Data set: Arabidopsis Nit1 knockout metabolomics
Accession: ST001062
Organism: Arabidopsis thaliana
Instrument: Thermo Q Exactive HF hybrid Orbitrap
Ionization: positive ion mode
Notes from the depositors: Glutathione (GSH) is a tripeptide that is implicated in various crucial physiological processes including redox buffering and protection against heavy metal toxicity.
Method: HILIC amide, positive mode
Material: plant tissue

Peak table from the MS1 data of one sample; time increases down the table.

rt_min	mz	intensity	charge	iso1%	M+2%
0.04	74.0965	1.5e6	-	-	-
0.05	100.0759	9.3e6	-	-	-
0.07	141.0005	1.7e6	-	-	-
0.08	118.0654	1.6e6	-	-	-
0.13	88.0758	3.4e6	-	-	-
0.14	61.0400	1.3e6	-	-	-
0.16	88.0758	3.3e6	-	-	-
0.19	100.0758	9.3e6	-	-	-
0.19	88.0758	3.4e6	-	-	-
0.19	61.0399	1.4e6	-	-	-
0.20	118.0655	1.5e6	-	-	-
0.23	61.0399	1.3e6	-	-	-
0.25	92.0370	1.3e6	1	6	-
0.26	100.0758	9.4e6	1	0	-
0.26	61.0399	1.5e6	-	-	-
0.28	88.0758	3.3e6	-	-	-
0.35	144.9823	1.9e6	-	-	-
0.36	88.0758	3.4e6	-	-	-
0.36	118.0653	1.8e6	-	-	-
0.42	88.0758	3.4e6	-	-	-
0.42	130.1592	1.7e6	-	-	-
0.42	92.0370	1.3e6	1	6	-
0.44	118.0653	1.7e6	-	-	-
0.46	61.0399	1.4e6	-	-	-
0.48	163.1330	2.3e6	-	-	-
0.49	61.0399	1.3e6	-	-	-
0.51	102.1279	4.0e6	-	-	-
0.52	88.0758	3.4e6	-	-	-
0.52	163.1330	2.2e6	-	-	-
0.52	118.0653	1.8e6	-	-	-
0.53	61.0399	1.3e6	-	-	-
0.54	144.9823	1.9e6	-	-	-
0.57	118.0654	1.6e6	-	-	-
0.58	88.0758	3.3e6	-	-	-
0.58	144.9823	1.8e6	-	-	-
0.61	88.0758	3.4e6	-	-	-
0.63	88.0758	3.3e6	-	-	-
0.63	118.0653	1.8e6	-	-	-
0.65	163.1330	2.1e6	-	-	-
0.65	100.0758	9.3e6	-	-	-
0.67	88.0758	3.4e6	-	-	-
0.71	163.1330	2.2e6	-	-	-
0.74	118.0653	1.9e6	-	-	-
0.76	102.1279	4.1e6	-	-	-
0.77	144.9823	1.9e6	-	-	-
0.78	61.0400	1.4e6	-	-	-
0.81	88.0758	3.4e6	-	-	-
0.84	118.0652	1.8e6	-	-	-
0.84	92.0370	1.3e6	-	-	-
0.84	61.0399	1.3e6	-	-	-
0.84	144.9823	1.9e6	-	-	-
0.85	214.0850	1.3e6	-	-	-
0.86	536.1661	8.6e6	1	48	33
0.87	663.4544	7.8e6	1	45	11
0.87	680.4811	4.1e6	1	45	11
0.88	608.5255	2.1e6	1	43	-
0.88	518.3694	1.8e6	1	28	-
0.89	633.9183	3.1e6	1	17	64
0.89	614.8946	2.8e6	1	16	109
0.89	631.9212	2.7e6	1	18	-
0.89	149.0235	2.0e6	1	14	-
0.89	618.8886	1.9e6	1	17	42
0.90	279.1594	5.7e6	1	15	-
0.90	823.8537	1.7e6	1	21	92
0.90	364.2698	1.7e6	1	21	-
0.91	342.3007	2.4e6	1	22	-
0.91	522.8915	1.8e6	1	12	102
0.91	326.3056	2.1e6	1	21	-
0.91	227.2007	1.6e6	-	-	-
0.91	430.8885	1.4e6	1	8	83
0.91	267.1723	1.3e6	-	-	-
0.92	298.2744	8.7e6	1	19	-
0.92	256.2637	4.4e6	1	15	-
0.92	301.2488	3.9e6	1	17	-
0.92	240.2324	3.7e6	1	14	-
0.92	160.0758	1.7e6	-	-	-
0.92	308.2199	1.5e6	-	-	-
0.93	258.2067	6.9e6	1	16	-
0.93	256.1910	1.9e6	-	-	-
0.93	118.0652	1.6e6	-	-	-
0.95	434.2387	9.0e6	1	22	-
0.95	187.1265	4.2e6	-	-	-
0.95	882.4332	3.5e6	1	42	13
0.95	226.1803	3.4e6	-	-	-
0.95	242.2116	2.7e6	1	17	-
0.95	228.1961	1.7e6	1	13	-
0.95	235.1477	1.7e6	-	-	-
0.95	244.1909	1.3e6	-	-	-
0.95	158.1540	4.0e6	-	-	-
0.95	406.2075	3.4e6	1	23	-
0.95	247.2270	2.2e6	1	14	-
0.95	264.2536	1.4e6	1	15	-
0.96	433.2069	7.6e6	1	22	-
0.96	478.2650	4.4e6	1	24	5
0.96	471.1631	4.0e6	1	21	8
0.96	112.5561	3.0e6	-	-	-
0.96	176.0707	2.0e6	-	-	-
0.96	112.5586	2.0e6	-	-	-
0.96	192.1384	1.5e6	-	-	-
0.97	494.2596	1.3e6	-	-	-
